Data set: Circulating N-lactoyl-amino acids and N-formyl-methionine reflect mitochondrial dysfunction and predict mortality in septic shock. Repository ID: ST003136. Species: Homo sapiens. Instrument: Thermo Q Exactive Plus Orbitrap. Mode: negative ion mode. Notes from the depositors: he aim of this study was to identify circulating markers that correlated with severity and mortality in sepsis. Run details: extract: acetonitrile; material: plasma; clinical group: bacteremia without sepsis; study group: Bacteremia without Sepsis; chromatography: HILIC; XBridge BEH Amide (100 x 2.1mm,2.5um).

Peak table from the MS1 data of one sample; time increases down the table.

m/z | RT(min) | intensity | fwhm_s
512.184 | 3.03 | 1.6e5 | 10
149.047 | 3.03 | 1.5e5 | 11
134.047 | 3.03 | 7.6e4 | 28
117.014 | 3.03 | 7.3e4 | 13
117.099 | 3.03 | 6.0e4 | 7
120.057 | 3.03 | 4.8e4 | 24
547.167 | 3.05 | 1.1e6 | 10
373.132 | 3.05 | 7.1e5 | 12
392.126 | 3.05 | 6.5e5 | 11
73.030 | 3.05 | 5.9e5 | 31
330.126 | 3.05 | 3.3e5 | 10
183.102 | 3.05 | 2.8e5 | 18
124.002 | 3.05 | 2.3e5 | 31
167.108 | 3.05 | 1.8e5 | 14
159.103 | 3.05 | 1.8e5 | 18
376.131 | 3.05 | 1.2e5 | 12
79.957 | 3.05 | 9.1e4 | 12
509.184 | 3.05 | 7.7e4 | 10
152.046 | 3.05 | 6.5e4 | 13
448.062 | 3.05 | 6.1e4 | 11
123.056 | 3.05 | 4.7e4 | 28
177.040 | 3.07 | 2.0e5 | 17
522.153 | 3.07 | 1.8e5 | 11
136.076 | 3.07 | 1.7e5 | 12
200.033 | 3.07 | 1.1e5 | 17
203.032 | 3.07 | 8.2e4 | 10
290.095 | 3.07 | 5.0e4 | 7
298.036 | 3.07 | 4.8e4 | 5
300.016 | 3.07 | 4.7e4 | 7
137.024 | 3.09 | 1.8e5 | 20
106.041 | 3.09 | 9.8e4 | 90
99.007 | 3.09 | 9.4e4 | 27
455.056 | 3.09 | 8.2e4 | 8
256.026 | 3.09 | 7.8e4 | 8
263.053 | 3.09 | 7.7e4 | 10
236.000 | 3.09 | 6.6e4 | 8
216.042 | 3.09 | 6.5e4 | 10
100.986 | 3.09 | 6.1e4 | 7
181.009 | 3.09 | 5.5e4 | 12
102.038 | 3.09 | 4.8e4 | 28
